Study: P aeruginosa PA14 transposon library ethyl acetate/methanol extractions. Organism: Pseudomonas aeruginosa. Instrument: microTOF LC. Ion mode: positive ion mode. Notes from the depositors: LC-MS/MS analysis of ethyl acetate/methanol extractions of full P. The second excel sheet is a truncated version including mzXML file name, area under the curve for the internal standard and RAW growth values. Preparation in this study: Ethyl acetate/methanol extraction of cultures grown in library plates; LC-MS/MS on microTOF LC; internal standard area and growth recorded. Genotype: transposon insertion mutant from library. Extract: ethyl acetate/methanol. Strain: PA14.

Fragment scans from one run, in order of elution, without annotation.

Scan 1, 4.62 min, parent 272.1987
[272.198]=100
[270.186]=17
[268.170]=2
[258.109]=2
[214.112]=1
[200.107]=3
[198.095]=2
[188.073]=5
[187.083]=3
[186.083]=2
[185.080]=9
[184.074]=12
[175.059]=3
[173.084]=4
[172.075]=25
[169.087]=2
[160.069]=6
[159.067]=28
[158.055]=2
[132.039]=1
[120.042]=1
[117.058]=2

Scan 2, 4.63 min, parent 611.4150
[603.130]=5
[587.284]=5
[510.138]=6
[474.906]=5
[446.789]=6
[318.176]=4
[314.212]=62
[313.362]=12
[312.077]=4
[302.213]=4
[300.218]=8
[299.222]=17
[298.217]=100
[296.202]=5
[219.169]=5
[199.098]=7
[189.064]=5
[185.089]=4
[176.070]=5
[174.055]=4
[172.076]=4
[143.116]=8

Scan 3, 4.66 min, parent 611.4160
[494.723]=3
[438.489]=3
[315.215]=19
[314.213]=80
[313.351]=4
[313.208]=3
[299.221]=31
[298.215]=100
[296.203]=5
[187.098]=3
[172.076]=6
[94.067]=3

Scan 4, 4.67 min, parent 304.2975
[304.296]=12
[302.213]=100
[301.229]=6
[284.207]=6
[272.047]=7
[262.192]=5
[246.078]=5
[227.908]=6
[212.233]=5
[202.059]=4
[199.090]=6
[186.093]=6
[176.062]=6
[175.062]=12
[172.080]=9
[170.958]=5
[163.955]=5
[163.059]=9
[162.059]=24
[159.067]=23
[158.059]=8
[144.048]=5

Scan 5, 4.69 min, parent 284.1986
[284.199]=100
[255.118]=8
[233.903]=7
[217.042]=9
[215.134]=10
[199.069]=16
[198.092]=21
[194.023]=9
[188.070]=19
[187.063]=8
[186.055]=20
[185.083]=61
[184.075]=63
[175.064]=25
[174.047]=7
[173.080]=13
[172.075]=37
[160.077]=8
[159.070]=83
[156.078]=9
[146.052]=9
[104.049]=10

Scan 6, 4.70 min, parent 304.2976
[302.211]=100
[284.197]=8
[242.144]=4
[213.246]=7
[212.239]=10
[191.060]=4
[189.083]=3
[185.090]=5
[180.034]=4
[176.063]=8
[175.062]=3
[173.075]=13
[172.077]=8
[162.054]=8
[161.071]=8
[160.082]=6
[159.070]=28
[158.051]=7
[147.063]=4
[145.052]=4
[112.051]=4
[91.058]=9

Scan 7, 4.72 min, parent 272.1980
[272.200]=100
[270.182]=13
[203.121]=3
[202.081]=4
[188.067]=3
[186.091]=6
[185.081]=7
[184.071]=8
[179.983]=3
[175.062]=8
[173.085]=3
[172.075]=22
[160.076]=3
[159.067]=23
[156.987]=3
[139.969]=4
[131.067]=3
[120.042]=3
[101.953]=3
[84.958]=2
[68.017]=4

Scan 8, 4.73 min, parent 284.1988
[284.198]=73
[240.955]=11
[240.144]=12
[202.106]=12
[201.094]=11
[199.098]=11
[198.085]=21
[192.074]=10
[188.079]=20
[187.063]=12
[186.060]=63
[185.080]=20
[184.076]=47
[176.072]=13
[175.062]=62
[173.079]=12
[172.077]=41
[162.059]=15
[160.065]=16
[159.069]=100
[147.063]=13
[146.062]=50

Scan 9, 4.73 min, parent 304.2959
[302.211]=100
[286.173]=7
[285.099]=5
[284.200]=9
[242.154]=7
[228.134]=4
[221.933]=8
[214.124]=21
[213.237]=9
[202.082]=8
[200.107]=10
[197.125]=8
[189.078]=5
[186.093]=12
[184.076]=5
[175.062]=17
[172.078]=47
[162.057]=16
[159.069]=43
[144.041]=5
[143.071]=7
[91.056]=5

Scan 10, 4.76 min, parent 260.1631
[260.161]=100
[258.150]=2
[256.167]=3
[252.944]=3
[247.950]=2
[236.944]=2
[232.171]=2
[218.933]=2
[188.070]=9
[186.054]=8
[176.069]=5
[175.064]=27
[172.067]=3
[162.055]=3
[159.070]=5
[147.068]=5
[146.059]=7
[131.074]=2
[129.053]=3
[119.073]=2
[93.056]=3

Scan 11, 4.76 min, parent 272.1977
[272.200]=100
[270.183]=18
[238.930]=6
[228.129]=5
[202.086]=7
[198.074]=4
[189.082]=5
[188.072]=9
[186.082]=13
[185.098]=5
[184.072]=7
[175.061]=5
[174.067]=5
[173.081]=5
[172.078]=26
[168.078]=5
[160.071]=11
[159.064]=26
[158.011]=4
[146.057]=7
[131.066]=6
[118.067]=3

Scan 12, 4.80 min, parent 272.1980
[272.199]=100
[270.187]=13
[261.078]=3
[199.089]=5
[188.076]=4
[186.062]=5
[184.075]=34
[183.061]=5
[177.036]=4
[175.064]=22
[174.046]=5
[173.072]=7
[172.074]=15
[160.073]=7
[159.068]=53
[146.052]=5
[144.056]=6
